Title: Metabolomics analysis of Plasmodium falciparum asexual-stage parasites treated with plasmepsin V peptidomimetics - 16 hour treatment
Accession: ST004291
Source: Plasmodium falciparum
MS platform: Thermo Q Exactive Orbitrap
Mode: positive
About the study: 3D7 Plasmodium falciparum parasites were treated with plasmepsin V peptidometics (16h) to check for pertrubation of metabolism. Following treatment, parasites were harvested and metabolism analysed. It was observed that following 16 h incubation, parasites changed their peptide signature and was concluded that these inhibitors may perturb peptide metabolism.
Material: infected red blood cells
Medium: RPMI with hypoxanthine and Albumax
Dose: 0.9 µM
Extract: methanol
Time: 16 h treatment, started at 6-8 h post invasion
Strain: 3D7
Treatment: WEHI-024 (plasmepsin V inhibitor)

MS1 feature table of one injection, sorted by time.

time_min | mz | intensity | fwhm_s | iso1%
5.52 | 90.633 | 8.1e4 | 79 | -
5.52 | 393.863 | 7.8e4 | 10 | -
5.52 | 828.701 | 6.2e4 | 25 | -
5.52 | 876.797 | 5.9e4 | 26 | -
5.52 | 128.971 | 5.7e4 | 10 | -
5.54 | 788.672 | 2.6e5 | 86 | -
5.54 | 179.106 | 1.5e5 | 17 | -
5.54 | 404.388 | 1.1e5 | 4 | -
5.54 | 830.714 | 4.8e4 | 17 | -
5.54 | 381.878 | 4.4e4 | 6 | -
5.55 | 370.354 | 8.3e4 | 7 | -
5.55 | 786.653 | 8.1e4 | 44 | -
5.55 | 495.883 | 5.5e4 | 7 | -
5.55 | 170.950 | 3.9e4 | 29 | -
5.57 | 999.775 | 7.6e4 | 27 | -
5.57 | 506.874 | 5.8e4 | 10 | -
5.58 | 497.857 | 3.5e4 | 8 | -
5.60 | 822.793 | 1.5e5 | 175 | -
5.60 | 864.787 | 4.6e4 | 7 | -
5.60 | 969.775 | 4.0e4 | 4 | -
5.61 | 268.190 | 1.3e5 | 169 | -
5.61 | 161.096 | 1.1e5 | 157 | -
5.61 | 517.865 | 4.4e4 | 14 | -
5.61 | 706.339 | 3.6e4 | 7 | -
5.61 | 571.850 | 3.5e4 | 22 | -
5.63 | 370.354 | 6.9e4 | 4 | -
5.65 | 900.798 | 4.1e4 | 8 | -
5.65 | 90.744 | 4.0e4 | 13 | -
5.66 | 698.794 | 7.7e4 | 132 | -
5.66 | 342.886 | 3.7e4 | 26 | -
5.68 | 654.828 | 2.5e5 | 175 | -
5.69 | 208.938 | 1.6e5 | 124 | -
5.69 | 128.943 | 7.6e4 | 25 | -
5.69 | 128.967 | 7.1e4 | 6 | -
5.71 | 676.809 | 1.4e5 | 173 | -
5.73 | 87.624 | 7.1e4 | 22 | -
5.73 | 443.233 | 4.7e4 | 21 | -
5.73 | 858.649 | 3.8e4 | 8 | -
5.73 | 1147.730 | 3.6e4 | 22 | -
5.73 | 781.602 | 3.5e4 | 26 | -
5.74 | 850.781 | 4.0e4 | 10 | -
5.76 | 717.831 | 5.8e4 | 135 | -
5.76 | 470.369 | 5.3e4 | 27 | -
5.76 | 969.776 | 4.2e4 | 8 | -
5.76 | 87.400 | 3.7e4 | 8 | -
5.77 | 581.838 | 4.9e4 | 6 | -
5.77 | 875.778 | 4.2e4 | 42 | -
5.77 | 717.329 | 3.6e4 | 9 | -
5.82 | 128.970 | 9.5e4 | 8 | -
5.82 | 128.934 | 4.4e4 | 7 | -
5.84 | 298.096 | 6.1e4 | 44 | -
5.84 | 1041.766 | 5.6e4 | 98 | -
5.85 | 130.086 | 5.2e4 | 32 | -
5.87 | 727.819 | 1.1e5 | 109 | -
5.87 | 185.128 | 5.3e4 | 55 | -
5.87 | 843.302 | 4.6e4 | 19 | -
5.87 | 90.744 | 4.1e4 | 13 | -
5.87 | 124.097 | 3.6e4 | 18 | -
5.89 | 590.856 | 9.7e4 | 111 | -
5.89 | 857.646 | 7.0e4 | 88 | -
5.89 | 251.164 | 5.4e4 | 14 | -
5.89 | 1262.712 | 3.7e4 | 28 | -
5.92 | 128.942 | 6.3e4 | 23 | -
5.92 | 782.773 | 5.4e4 | 106 | -
5.92 | 833.648 | 4.5e4 | 23 | -
5.92 | 246.169 | 3.9e4 | 14 | -
5.92 | 874.790 | 3.8e4 | 35 | -
5.92 | 528.854 | 3.7e4 | 8 | -
5.93 | 559.855 | 6.1e4 | 28 | -
5.93 | 623.827 | 3.6e4 | 13 | -
5.93 | 1031.779 | 3.5e4 | 9 | -
5.93 | 107.070 | 3.5e4 | 12 | -
5.95 | 320.904 | 3.6e4 | 8 | -
5.96 | 250.188 | 5.5e4 | 132 | -
5.96 | 928.756 | 5.2e4 | 11 | -
5.98 | 895.783 | 7.6e4 | 66 | -
5.98 | 284.221 | 6.1e4 | 108 | -
5.98 | 185.042 | 3.9e4 | 9 | -
5.98 | 497.855 | 3.5e4 | 17 | -
6.01 | 838.684 | 1.4e5 | 100 | -
6.01 | 696.818 | 6.2e4 | 12 | -
6.01 | 134.081 | 4.2e4 | 17 | -
6.03 | 1083.756 | 4.5e4 | 40 | -
6.04 | 592.798 | 5.7e4 | 32 | -
6.06 | 1030.776 | 1.4e5 | 170 | -
6.06 | 128.963 | 7.0e4 | 91 | -
6.06 | 399.347 | 5.7e4 | 6 | -
6.06 | 759.320 | 4.6e4 | 38 | -
6.06 | 612.835 | 4.5e4 | 35 | -
6.06 | 1116.733 | 4.3e4 | 19 | -
6.08 | 705.837 | 1.3e5 | 127 | -
6.09 | 926.784 | 1.2e5 | 143 | -
6.09 | 592.833 | 1.1e5 | 32 | -
6.12 | 1189.720 | 5.1e4 | 6 | -
6.14 | 884.792 | 3.0e5 | 176 | -
6.14 | 601.847 | 8.4e4 | 38 | -
6.17 | 128.944 | 6.5e4 | 35 | -
6.19 | 844.727 | 4.9e4 | 8 | -
6.20 | 407.345 | 4.5e4 | 10 | -
6.20 | 664.348 | 3.5e4 | 27 | -
6.22 | 128.969 | 6.7e4 | 12 | -
6.25 | 90.521 | 3.5e4 | 10 | -
6.30 | 398.339 | 3.7e4 | 11 | -
6.32 | 1074.739 | 7.0e4 | 28 | -
6.32 | 700.625 | 3.9e4 | 39 | -
6.32 | 860.663 | 3.6e4 | 34 | -
6.33 | 1032.752 | 5.7e4 | 24 | -
6.33 | 948.767 | 4.4e4 | 5 | -
6.35 | 906.774 | 1.0e5 | 134 | -
6.35 | 232.154 | 3.6e4 | 33 | -
6.37 | 592.832 | 9.4e4 | 44 | -
6.37 | 706.339 | 3.5e4 | 5 | -
6.38 | 128.972 | 7.5e4 | 5 | -
6.38 | 760.790 | 5.5e4 | 102 | -
6.38 | 112.087 | 5.0e4 | 67 | -
6.41 | 1220.723 | 9.9e4 | 133 | -
6.41 | 812.544 | 5.4e4 | 50 | -
6.41 | 592.799 | 4.8e4 | 29 | -
6.41 | 748.329 | 3.6e4 | 41 | -
6.43 | 220.118 | 4.4e4 | 35 | -
6.43 | 1242.702 | 4.4e4 | 20 | -
6.43 | 528.854 | 4.0e4 | 12 | -
6.43 | 495.883 | 3.9e4 | 10 | -
6.45 | 853.792 | 9.6e4 | 130 | -
6.45 | 1094.749 | 8.7e4 | 102 | -
6.45 | 957.784 | 8.5e4 | 110 | -
6.46 | 842.800 | 1.5e5 | 150 | 22
6.46 | 663.847 | 1.4e5 | 149 | -
6.46 | 937.775 | 9.1e4 | 105 | -
6.48 | 831.810 | 1.1e5 | 143 | 22
6.48 | 885.293 | 3.6e4 | 52 | -
6.49 | 128.937 | 6.2e4 | 15 | -
6.53 | 915.793 | 9.0e4 | 113 | -
6.53 | 1063.749 | 4.7e4 | 32 | -
6.53 | 187.180 | 3.6e4 | 42 | -
6.57 | 357.282 | 6.2e4 | 145 | -
6.57 | 429.375 | 4.1e4 | 57 | -
6.61 | 758.819 | 1.5e5 | 130 | -
6.61 | 1136.740 | 1.2e5 | 151 | -
6.62 | 1010.767 | 1.1e5 | 124 | 30
6.66 | 1021.757 | 6.5e4 | 109 | 30
6.67 | 990.756 | 8.5e4 | 121 | -
6.69 | 170.081 | 9.3e4 | 52 | -
6.75 | 685.828 | 1.1e5 | 141 | -
6.77 | 885.795 | 5.5e4 | 104 | -
6.79 | 979.765 | 6.5e4 | 64 | -
6.80 | 780.798 | 4.4e4 | 34 | -
6.82 | 948.768 | 4.4e4 | 34 | -
6.83 | 1114.758 | 9.3e4 | 161 | -
6.83 | 927.285 | 4.1e4 | 43 | -
6.85 | 1158.721 | 5.2e4 | 58 | -
6.93 | 250.118 | 9.5e4 | 166 | 10
6.93 | 811.799 | 7.8e4 | 128 | -
6.93 | 130.966 | 5.6e4 | 19 | -
7.00 | 151.096 | 3.1e5 | 13 | 7
7.00 | 168.123 | 1.6e5 | 12 | -
7.01 | 175.086 | 3.7e4 | 15 | -
7.03 | 747.829 | 1.4e5 | 129 | -
7.04 | 1178.732 | 5.8e4 | 90 | -
7.04 | 1011.266 | 3.5e4 | 32 | -
7.06 | 1053.760 | 3.9e4 | 18 | -
7.08 | 128.957 | 1.0e5 | 19 | -
7.11 | 769.810 | 9.0e4 | 119 | -
7.11 | 1105.739 | 6.1e4 | 80 | -
7.11 | 128.943 | 4.7e4 | 39 | -
7.11 | 128.936 | 4.4e4 | 5 | -
7.13 | 665.819 | 4.2e4 | 15 | -
7.16 | 720.773 | 4.4e4 | 84 | -
7.17 | 592.834 | 9.4e4 | 29 | -
7.21 | 506.874 | 4.6e4 | 38 | -
7.22 | 128.934 | 5.7e4 | 7 | -
7.22 | 128.970 | 5.4e4 | 6 | -
7.24 | 317.171 | 4.8e4 | 15 | -
7.24 | 239.127 | 3.7e4 | 20 | -
7.26 | 812.543 | 3.5e4 | 20 | -
7.27 | 144.982 | 2.7e5 | 102 | 7
7.27 | 327.007 | 6.3e4 | 80 | -
7.27 | 329.004 | 5.6e4 | 78 | -
7.32 | 257.149 | 4.3e4 | 29 | -
7.35 | 128.938 | 5.0e4 | 8 | -
7.35 | 135.101 | 4.1e4 | 24 | -
7.37 | 234.133 | 2.4e5 | 106 | -
7.37 | 223.096 | 1.8e5 | 91 | 17
7.37 | 231.185 | 5.3e4 | 30 | -
7.37 | 199.169 | 4.3e4 | 73 | -
7.39 | 192.138 | 1.6e5 | 92 | -
7.39 | 400.243 | 1.3e5 | 74 | -
7.39 | 276.195 | 7.6e4 | 74 | -
7.39 | 163.133 | 3.8e4 | 39 | -
7.39 | 239.161 | 3.5e4 | 28 | -
7.40 | 241.154 | 5.0e4 | 67 | -
7.40 | 310.243 | 3.7e4 | 11 | -
7.42 | 365.206 | 3.6e4 | 40 | -
7.45 | 218.110 | 4.9e4 | 104 | -
7.47 | 344.227 | 3.5e4 | 20 | -
7.48 | 152.128 | 4.6e4 | 20 | -
7.50 | 256.165 | 3.5e4 | 6 | -
7.52 | 123.055 | 1.8e5 | 18 | -
7.52 | 114.091 | 1.4e5 | 15 | -
7.52 | 383.217 | 8.8e4 | 64 | -
